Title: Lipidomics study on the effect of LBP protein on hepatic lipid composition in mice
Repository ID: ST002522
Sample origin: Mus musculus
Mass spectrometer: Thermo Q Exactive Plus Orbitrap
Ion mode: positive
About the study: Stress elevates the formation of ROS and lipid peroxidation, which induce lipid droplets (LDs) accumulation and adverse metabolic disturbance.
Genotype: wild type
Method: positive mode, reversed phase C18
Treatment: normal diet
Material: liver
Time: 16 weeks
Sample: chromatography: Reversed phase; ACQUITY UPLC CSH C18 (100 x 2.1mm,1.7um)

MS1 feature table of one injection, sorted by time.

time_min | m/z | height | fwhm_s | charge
15.18 | 1095.3287 | 4.4e5 | 7 | -
15.18 | 274.1660 | 5.6e4 | 36 | -
15.18 | 352.8991 | 5.5e4 | 161 | -
15.18 | 351.2546 | 4.8e4 | 21 | -
15.20 | 972.7759 | 2.2e5 | 7 | -
15.20 | 977.7308 | 1.7e5 | 8 | -
15.20 | 532.3872 | 5.3e4 | 67 | -
15.23 | 427.3801 | 5.7e4 | 55 | -
15.25 | 866.8037 | 5.3e4 | 8 | -
15.27 | 564.6104 | 1.7e5 | 6 | -
15.30 | 522.5637 | 9.4e5 | 6 | 1
15.30 | 544.5455 | 2.3e5 | 6 | -
15.30 | 508.5479 | 1.6e5 | 6 | -
15.30 | 609.6697 | 1.5e5 | 6 | -
15.30 | 1414.9825 | 6.1e4 | 6 | 1
15.30 | 243.9428 | 5.3e4 | 103 | -
15.30 | 271.1551 | 5.2e4 | 239 | -
15.32 | 893.7244 | 1.6e5 | 18 | 1
15.32 | 888.7689 | 6.8e4 | 29 | 1
15.34 | 578.6261 | 1.4e5 | 5 | -
15.36 | 985.7156 | 6.2e5 | 7 | 1
15.36 | 1440.9969 | 6.0e5 | 10 | 1
15.36 | 980.7602 | 3.5e5 | 8 | 1
15.36 | 1445.9513 | 3.5e5 | 8 | 1
15.36 | 573.4904 | 2.7e5 | 10 | 1
15.36 | 1001.6892 | 2.6e5 | 7 | 1
15.36 | 1423.9699 | 2.1e5 | 7 | 1
15.36 | 963.7327 | 2.1e5 | 7 | -
15.36 | 1022.7861 | 1.4e5 | 7 | 1
15.36 | 1489.9166 | 1.3e5 | 5 | -
15.36 | 1008.7878 | 1.2e5 | 7 | -
15.36 | 921.6987 | 7.9e4 | 5 | -
15.36 | 1021.7867 | 7.0e4 | 5 | -
15.36 | 919.7407 | 6.8e4 | 16 | -
15.36 | 221.1183 | 5.3e4 | 73 | -
15.36 | 344.2442 | 4.8e4 | 33 | -
15.39 | 690.7883 | 6.9e5 | 7 | 1
15.39 | 510.5633 | 4.9e5 | 7 | 1
15.39 | 916.7431 | 7.7e4 | 11 | -
15.41 | 865.8038 | 1.2e5 | 8 | -
15.41 | 708.5163 | 1.0e5 | 17 | -
15.41 | 639.4997 | 9.0e4 | 8 | -
15.41 | 904.8355 | 6.5e4 | 11 | -
15.41 | 910.8747 | 6.3e4 | 14 | -
15.41 | 905.8373 | 6.0e4 | 10 | -
15.41 | 620.5344 | 5.1e4 | 54 | -
15.41 | 247.1701 | 5.1e4 | 132 | -
15.41 | 921.8677 | 5.0e4 | 11 | -
15.41 | 937.9030 | 4.8e4 | 11 | -
15.41 | 464.3759 | 4.8e4 | 29 | -
15.43 | 1493.9482 | 6.9e5 | 6 | 1
15.43 | 942.7587 | 3.9e5 | 8 | 1
15.43 | 1515.9315 | 3.0e5 | 7 | 1
15.43 | 712.6488 | 1.7e5 | 13 | 1
15.43 | 1487.9340 | 1.3e5 | 6 | 1
15.43 | 1509.9158 | 1.2e5 | 6 | 1
15.43 | 970.7877 | 1.2e5 | 4 | -
15.43 | 866.8174 | 1.1e5 | 15 | -
15.43 | 1494.4503 | 1.0e5 | 6 | -
15.43 | 1503.9061 | 9.3e4 | 6 | 1
15.43 | 717.6039 | 9.1e4 | 18 | -
15.43 | 1525.8851 | 7.0e4 | 6 | -
15.43 | 367.2484 | 5.7e4 | 23 | -
15.43 | 233.1547 | 5.4e4 | 43 | -
15.43 | 864.8058 | 5.3e4 | 10 | -
15.43 | 283.2836 | 5.0e4 | 26 | -
15.43 | 393.1020 | 4.9e4 | 11 | -
15.43 | 269.1388 | 4.9e4 | 33 | -
15.46 | 947.7147 | 2.3e5 | 10 | 1
15.46 | 963.6869 | 9.2e4 | 7 | -
15.46 | 370.2968 | 5.2e4 | 151 | -
15.46 | 381.2998 | 4.8e4 | 17 | -
15.48 | 738.6643 | 2.9e5 | 7 | 1
15.48 | 992.7756 | 2.8e5 | 6 | 1
15.48 | 997.7307 | 2.4e5 | 6 | 1
15.48 | 666.5860 | 2.2e5 | 7 | 1
15.48 | 692.6014 | 2.1e5 | 7 | -
15.48 | 743.6196 | 1.9e5 | 7 | 1
15.48 | 671.5409 | 8.9e4 | 6 | -
15.48 | 697.5565 | 8.3e4 | 6 | -
15.48 | 446.3498 | 6.9e4 | 250 | -
15.48 | 892.7969 | 6.8e4 | 26 | -
15.48 | 898.7560 | 5.5e4 | 14 | -
15.53 | 1493.0287 | 2.9e5 | 7 | 1
15.53 | 764.6797 | 2.0e5 | 7 | 1
15.53 | 838.7906 | 1.8e5 | 22 | 1
15.53 | 1497.9801 | 1.7e5 | 11 | 1
15.53 | 769.6352 | 1.6e5 | 8 | -
15.53 | 625.5224 | 9.9e4 | 10 | -
15.53 | 792.7093 | 5.1e4 | 7 | -
15.55 | 790.6956 | 1.2e5 | 14 | -
15.55 | 897.7514 | 9.8e4 | 25 | -
15.55 | 844.7468 | 9.8e4 | 26 | -
15.55 | 702.5402 | 5.5e4 | 10 | -
15.55 | 323.2230 | 5.5e4 | 266 | -
15.57 | 866.7284 | 8.5e4 | 29 | -
15.60 | 1156.3340 | 1.1e6 | 5 | 1
15.60 | 1155.3323 | 9.0e5 | 5 | -
15.60 | 1170.3468 | 4.9e5 | 5 | 1
15.60 | 1169.3486 | 3.5e5 | 5 | -
15.60 | 229.1084 | 9.2e4 | 128 | -
15.60 | 312.8897 | 7.9e4 | 194 | -
15.60 | 591.4993 | 6.2e4 | 40 | -
15.60 | 272.9453 | 5.8e4 | 21 | -
15.60 | 272.2313 | 5.6e4 | 198 | -
15.62 | 890.7839 | 1.4e5 | 26 | 1
15.62 | 821.6670 | 1.4e5 | 10 | 1
15.62 | 896.7434 | 1.3e5 | 17 | -
15.62 | 317.9039 | 6.8e4 | 10 | -
15.62 | 263.1652 | 5.7e4 | 26 | -
15.62 | 373.2964 | 5.5e4 | 22 | -
15.62 | 211.0974 | 5.4e4 | 11 | -
15.62 | 221.1182 | 5.2e4 | 14 | -
15.62 | 303.1304 | 5.0e4 | 33 | -
15.64 | 869.7240 | 1.1e5 | 7 | -
15.64 | 864.7671 | 6.3e4 | 11 | -
15.66 | 795.6513 | 7.5e4 | 14 | -
15.66 | 260.1505 | 5.3e4 | 127 | -
15.66 | 344.2809 | 5.2e4 | 95 | -
15.69 | 968.7747 | 4.0e5 | 7 | 1
15.69 | 973.7305 | 3.4e5 | 7 | 1
15.69 | 989.7045 | 1.5e5 | 6 | -
15.69 | 816.7118 | 1.4e5 | 15 | 1
15.69 | 399.3274 | 6.3e4 | 194 | -
15.69 | 686.4449 | 4.9e4 | 52 | -
15.71 | 1447.9665 | 1.8e5 | 8 | 1
15.71 | 863.6566 | 7.3e4 | 8 | -
15.71 | 1491.9394 | 6.7e4 | 6 | -
15.73 | 1443.0120 | 3.3e5 | 8 | 1
15.73 | 842.7269 | 3.1e5 | 11 | 1
15.73 | 895.7411 | 2.6e5 | 18 | -
15.73 | 847.6812 | 2.4e5 | 11 | 1
15.73 | 704.8043 | 1.4e5 | 8 | -
15.73 | 1425.9846 | 1.1e5 | 10 | 1
15.73 | 917.7987 | 8.5e4 | 19 | 1
15.73 | 575.5058 | 7.1e4 | 8 | -
15.73 | 253.1444 | 5.7e4 | 205 | -
15.73 | 236.9079 | 4.9e4 | 22 | -
15.76 | 599.5065 | 1.1e6 | 7 | 1
15.76 | 601.5223 | 9.7e5 | 7 | 1
15.76 | 873.6970 | 7.8e5 | 7 | 1
15.76 | 1452.0004 | 6.8e5 | 7 | 1
15.76 | 892.7433 | 6.7e5 | 5 | 1
15.76 | 897.6991 | 5.3e5 | 5 | 1
15.76 | 889.6714 | 2.2e5 | 5 | 1
15.76 | 913.6724 | 2.1e5 | 5 | -
15.76 | 573.4903 | 1.4e5 | 8 | -
15.76 | 911.8076 | 8.6e4 | 51 | 1
15.76 | 902.7665 | 8.1e4 | 19 | -
15.76 | 938.8242 | 7.6e4 | 7 | -
15.76 | 752.6800 | 7.4e4 | 6 | -
15.76 | 464.3760 | 6.7e4 | 11 | -
15.76 | 894.8490 | 6.2e4 | 7 | -
15.76 | 223.0646 | 5.5e4 | 14 | -
15.78 | 939.6877 | 4.2e5 | 7 | 1
15.78 | 1495.9581 | 4.1e5 | 8 | 1
15.78 | 1517.9462 | 2.2e5 | 8 | 1
15.78 | 960.7823 | 1.2e5 | 8 | -
15.78 | 988.8387 | 8.9e4 | 5 | -
15.78 | 952.8357 | 7.1e4 | 10 | -
15.78 | 778.6958 | 6.6e4 | 11 | -
15.78 | 302.1421 | 6.0e4 | 15 | -
15.78 | 688.2039 | 5.5e4 | 16 | -
15.78 | 532.4230 | 4.9e4 | 21 | -
15.78 | 207.1025 | 4.9e4 | 15 | -
15.78 | 610.5436 | 4.8e4 | 11 | -
15.80 | 627.5384 | 1.0e5 | 5 | -
15.80 | 546.4027 | 8.9e4 | 143 | -
15.80 | 324.2181 | 7.0e4 | 300 | -
15.80 | 392.9955 | 6.0e4 | 142 | -
15.80 | 295.1915 | 5.1e4 | 21 | -
15.82 | 915.6853 | 3.8e5 | 6 | -
15.82 | 1495.0429 | 2.5e5 | 8 | 1
15.82 | 1499.9950 | 1.3e5 | 7 | 1
15.82 | 919.8453 | 1.0e5 | 7 | -
15.82 | 233.1910 | 8.0e4 | 91 | -
15.85 | 965.7031 | 7.3e5 | 6 | 1
15.85 | 972.8044 | 4.9e5 | 7 | 1
15.85 | 905.8334 | 2.0e5 | 22 | -
15.85 | 920.8469 | 1.2e5 | 14 | -
15.85 | 275.2785 | 8.5e4 | 63 | -
15.85 | 527.4373 | 7.2e4 | 105 | -
15.85 | 354.3379 | 6.1e4 | 21 | -
15.85 | 642.6060 | 5.5e4 | 10 | -
15.85 | 674.5788 | 5.5e4 | 15 | -
15.87 | 906.8520 | 8.4e5 | 24 | 1
15.87 | 452.3965 | 1.1e5 | 123 | -
15.87 | 519.4110 | 7.3e4 | 193 | -
15.87 | 268.1999 | 5.6e4 | 8 | -
15.90 | 937.9027 | 6.8e5 | 20 | 1
15.90 | 962.9153 | 3.6e5 | 18 | 1
15.90 | 948.8986 | 3.2e5 | 19 | 1
15.90 | 1718.5442 | 9.9e4 | 17 | 1
15.90 | 935.8857 | 9.0e4 | 22 | -
15.90 | 207.1388 | 8.5e4 | 60 | -
15.90 | 265.1444 | 6.4e4 | 17 | -
15.90 | 233.1544 | 5.3e4 | 11 | -
15.92 | 1230.3511 | 9.0e5 | 6 | 1
15.92 | 1229.3502 | 7.0e5 | 6 | -
15.92 | 1245.3638 | 5.7e5 | 6 | -
15.92 | 968.7739 | 5.6e5 | 6 | -
15.92 | 899.7522 | 4.3e5 | 18 | 1
15.92 | 973.7299 | 4.2e5 | 6 | -
15.92 | 970.7870 | 3.4e5 | 7 | -
15.92 | 994.7912 | 3.3e5 | 6 | -
15.92 | 866.7828 | 2.7e5 | 15 | -
15.92 | 871.7412 | 2.5e5 | 15 | 1
15.92 | 999.7455 | 2.1e5 | 4 | -
15.92 | 301.5479 | 1.6e5 | 12 | -
15.92 | 213.1977 | 1.5e5 | 20 | -
15.92 | 214.4366 | 9.1e4 | 18 | -
15.92 | 213.2042 | 8.9e4 | 18 | -
15.92 | 369.2648 | 8.8e4 | 46 | -
15.92 | 213.4486 | 8.6e4 | 17 | -
15.92 | 225.1495 | 7.8e4 | 170 | -
15.92 | 298.2752 | 7.6e4 | 102 | -
15.92 | 255.1965 | 7.4e4 | 69 | -
15.92 | 214.4429 | 6.3e4 | 8 | -
15.92 | 214.6877 | 5.9e4 | 7 | -
15.92 | 371.2805 | 5.5e4 | 18 | -
15.92 | 213.4547 | 5.2e4 | 13 | -
15.94 | 550.5944 | 1.0e6 | 4 | -
15.94 | 579.5367 | 3.8e5 | 18 | -
15.94 | 1692.5306 | 1.9e5 | 15 | 1
15.94 | 504.3914 | 1.1e5 | 45 | -
15.94 | 516.3921 | 9.8e4 | 39 | -
15.94 | 929.7351 | 9.2e4 | 8 | -
15.94 | 446.3494 | 7.8e4 | 13 | -
15.94 | 233.2275 | 6.2e4 | 328 | -
15.94 | 297.1704 | 5.9e4 | 8 | -
15.94 | 237.1647 | 4.8e4 | 10 | -
15.97 | 852.9004 | 1.1e5 | 11 | -
15.97 | 218.9208 | 8.0e4 | 143 | -
15.97 | 399.3272 | 7.6e4 | 18 | -
15.97 | 263.2015 | 6.9e4 | 27 | -
15.97 | 221.1911 | 6.7e4 | 28 | -
15.97 | 488.3605 | 6.1e4 | 11 | -
15.97 | 489.4000 | 5.5e4 | 7 | -
15.99 | 740.6794 | 3.8e5 | 8 | 1
15.99 | 745.6347 | 2.3e5 | 7 | 1
15.99 | 350.2553 | 7.6e4 | 28 | -
15.99 | 383.3176 | 6.8e4 | 47 | -
16.01 | 936.8992 | 1.1e6 | 18 | -
16.01 | 922.8837 | 1.0e6 | 18 | 1
16.01 | 923.7793 | 4.7e5 | 17 | 1
16.01 | 766.6950 | 3.9e5 | 8 | 1
16.01 | 893.8343 | 3.0e5 | 8 | 1
16.01 | 771.6502 | 2.4e5 | 8 | 1
16.01 | 953.7468 | 1.5e5 | 7 | -
16.01 | 911.7128 | 1.2e5 | 7 | -
16.01 | 540.4493 | 1.2e5 | 141 | -
16.01 | 964.9263 | 1.2e5 | 22 | -
16.01 | 556.4440 | 1.2e5 | 123 | -
16.01 | 932.7733 | 1.1e5 | 6 | -
16.01 | 213.1495 | 7.9e4 | 158 | -
16.01 | 210.0804 | 7.5e4 | 70 | -
16.01 | 344.2808 | 6.3e4 | 13 | -
16.04 | 927.7316 | 6.7e5 | 13 | 1
16.04 | 538.5939 | 5.2e5 | 6 | -
16.04 | 792.7104 | 4.6e5 | 10 | 1
16.04 | 797.6658 | 2.6e5 | 10 | 1
16.04 | 950.8064 | 1.9e5 | 13 | 1
16.04 | 1005.8706 | 1.3e5 | 6 | 1
16.04 | 904.8351 | 1.1e5 | 31 | -
16.04 | 771.6134 | 9.7e4 | 8 | -
16.06 | 823.6817 | 9.7e5 | 7 | 1
16.06 | 1471.0418 | 7.9e5 | 7 | 1
16.06 | 601.5219 | 7.3e5 | 8 | 1
16.06 | 1475.9959 | 4.1e5 | 7 | 1
16.06 | 1454.0153 | 2.4e5 | 6 | 1
16.06 | 1445.0257 | 2.0e5 | 8 | 1
16.06 | 839.6560 | 1.8e5 | 6 | -
16.06 | 1497.9734 | 1.6e5 | 7 | 1
16.06 | 1449.9800 | 1.2e5 | 8 | 1
16.06 | 552.5089 | 1.1e5 | 48 | -
16.06 | 888.8073 | 1.0e5 | 7 | -
16.06 | 329.2698 | 9.0e4 | 71 | -
16.06 | 902.8195 | 8.8e4 | 6 | -
16.06 | 1520.9631 | 8.5e4 | 6 | -
16.06 | 963.8013 | 8.5e4 | 6 | -
16.06 | 439.3824 | 7.7e4 | 57 | -
16.06 | 766.5843 | 7.1e4 | 8 | -
16.06 | 910.6659 | 6.7e4 | 33 | -
16.08 | 865.6717 | 4.7e5 | 8 | 1
16.08 | 916.6894 | 2.4e5 | 10 | -
16.08 | 892.7973 | 2.4e5 | 7 | -
16.08 | 964.8388 | 1.5e5 | 14 | -
16.08 | 998.8172 | 1.1e5 | 6 | -
16.08 | 936.7859 | 1.0e5 | 13 | -
16.08 | 341.2335 | 9.0e4 | 94 | -
16.08 | 600.4710 | 7.9e4 | 35 | -
16.08 | 530.4070 | 7.7e4 | 11 | -
16.10 | 694.6168 | 9.2e5 | 6 | 1
16.10 | 970.7896 | 7.7e5 | 6 | 1
16.10 | 975.7456 | 5.5e5 | 6 | 1
16.10 | 699.5713 | 3.2e5 | 6 | -
16.10 | 722.6498 | 2.7e5 | 6 | -
16.10 | 928.8348 | 2.1e5 | 11 | 1
16.10 | 866.7805 | 2.0e5 | 8 | 1
16.10 | 764.6947 | 1.9e5 | 6 | -
16.10 | 914.8221 | 1.9e5 | 11 | 1
16.10 | 1497.0581 | 1.1e5 | 7 | 1
16.10 | 205.1595 | 8.7e4 | 35 | -
16.13 | 940.8372 | 5.0e5 | 13 | 1
16.13 | 894.8136 | 3.2e5 | 20 | 1
16.13 | 912.7792 | 3.1e5 | 6 | -
16.13 | 911.7838 | 2.3e5 | 10 | -
16.13 | 217.6862 | 9.2e4 | 8 | -
16.15 | 269.2272 | 1.1e5 | 6 | -
16.15 | 225.1859 | 8.6e4 | 133 | -
16.15 | 331.0033 | 8.1e4 | 72 | -
16.15 | 218.9204 | 6.8e4 | 13 | -
16.17 | 1303.3693 | 5.5e5 | 6 | -
16.17 | 915.6855 | 3.9e5 | 10 | -
16.17 | 432.3336 | 8.4e4 | 24 | -
16.17 | 239.1649 | 8.3e4 | 21 | -
16.17 | 490.3756 | 8.1e4 | 22 | -
16.17 | 399.3481 | 7.7e4 | 18 | -
16.17 | 227.1649 | 6.4e4 | 27 | -
16.17 | 217.9372 | 5.8e4 | 6 | -
16.20 | 980.8681 | 7.0e5 | 7 | 1
16.20 | 1306.3705 | 6.0e5 | 6 | -
16.20 | 966.8536 | 5.9e5 | 7 | 1
16.20 | 926.8106 | 4.2e5 | 10 | 1
16.20 | 900.7969 | 3.0e5 | 10 | -
16.20 | 938.7978 | 2.6e5 | 7 | 1
16.20 | 882.7599 | 2.2e5 | 7 | -
16.20 | 317.1460 | 1.6e5 | 76 | -
16.20 | 223.1703 | 1.5e5 | 170 | -
16.20 | 224.1900 | 1.1e5 | 6 | -
16.20 | 539.1662 | 1.1e5 | 253 | -
16.20 | 887.7128 | 9.9e4 | 15 | -
16.20 | 209.1180 | 9.4e4 | 54 | -
16.20 | 207.1752 | 8.3e4 | 72 | -
16.20 | 614.1837 | 8.1e4 | 13 | -
16.20 | 230.2487 | 6.6e4 | 13 | -
16.22 | 990.8533 | 1.1e6 | 7 | 1
16.22 | 954.8522 | 6.0e5 | 11 | 1
16.22 | 1016.8701 | 4.5e5 | 6 | 1
16.22 | 962.7982 | 4.0e5 | 6 | -
16.22 | 908.7746 | 3.5e5 | 5 | 1
16.22 | 301.5450 | 2.6e5 | 14 | -
16.22 | 993.7240 | 2.0e5 | 10 | -
16.22 | 913.7291 | 1.5e5 | 14 | -
16.22 | 780.7108 | 1.3e5 | 13 | -
16.22 | 252.2048 | 1.1e5 | 21 | -
16.22 | 781.7134 | 1.1e5 | 7 | -
16.22 | 754.6948 | 9.8e4 | 7 | -
16.22 | 892.8375 | 8.3e4 | 10 | -
16.22 | 210.0803 | 8.2e4 | 12 | -
16.22 | 532.3865 | 8.2e4 | 36 | -
16.22 | 221.1180 | 7.7e4 | 21 | -
16.22 | 217.6922 | 7.4e4 | 8 | -
16.22 | 527.4362 | 6.5e4 | 18 | -
16.22 | 642.6051 | 5.7e4 | 10 | -
16.24 | 967.7190 | 1.1e6 | 7 | 1
16.24 | 561.5600 | 1.0e6 | 6 | -
16.24 | 973.8047 | 4.4e5 | 10 | -
16.24 | 1030.8846 | 4.3e5 | 6 | 1
16.24 | 866.8218 | 3.9e5 | 17 | 1
16.24 | 961.7997 | 2.7e5 | 6 | -
16.24 | 771.6139 | 2.5e5 | 11 | 1
16.24 | 952.8284 | 1.8e5 | 7 | -
16.24 | 894.8540 | 1.3e5 | 24 | 1
16.24 | 492.4067 | 1.2e5 | 31 | -
16.24 | 299.2227 | 1.1e5 | 68 | -
16.24 | 705.5857 | 1.0e5 | 6 | -
16.24 | 1009.8877 | 9.0e4 | 8 | -
16.24 | 339.3464 | 8.9e4 | 98 | -
16.24 | 267.9626 | 8.8e4 | 74 | -
16.24 | 269.1755 | 8.5e4 | 21 | -
16.24 | 298.2749 | 8.1e4 | 15 | -
16.24 | 279.1961 | 8.0e4 | 22 | -
16.24 | 272.2311 | 7.5e4 | 17 | -
16.24 | 246.2437 | 7.3e4 | 72 | -
16.24 | 205.1229 | 7.2e4 | 8 | -
16.27 | 732.8350 | 2.2e5 | 10 | 1
16.27 | 837.6970 | 2.2e5 | 6 | 1
16.27 | 806.7260 | 1.8e5 | 13 | 1
16.27 | 345.8985 | 1.1e5 | 20 | -
16.27 | 811.6822 | 1.1e5 | 10 | -
16.27 | 308.8596 | 8.6e4 | 171 | -
16.29 | 832.7420 | 3.4e5 | 7 | 1
16.29 | 261.1320 | 7.9e4 | 39 | -
16.29 | 935.8407 | 7.8e4 | 6 | -
16.31 | 863.7127 | 7.4e5 | 7 | 1
16.31 | 977.7590 | 2.4e5 | 21 | -
16.31 | 1451.9973 | 1.1e5 | 6 | -
16.31 | 845.7027 | 1.1e5 | 18 | -
16.31 | 936.8433 | 9.9e4 | 7 | -
16.31 | 223.0974 | 6.9e4 | 103 | -
16.34 | 889.7287 | 4.4e5 | 7 | 1
16.34 | 900.7782 | 2.4e5 | 10 | -
16.34 | 956.7653 | 1.4e5 | 11 | -
16.39 | 952.8256 | 5.1e5 | 9 | -
16.39 | 908.7750 | 3.5e5 | 6 | -
16.39 | 964.8149 | 1.8e5 | 7 | 1
16.39 | 963.8160 | 1.3e5 | 8 | -
16.41 | 980.8674 | 7.7e5 | 6 | 1
16.41 | 966.8533 | 7.2e5 | 6 | 1
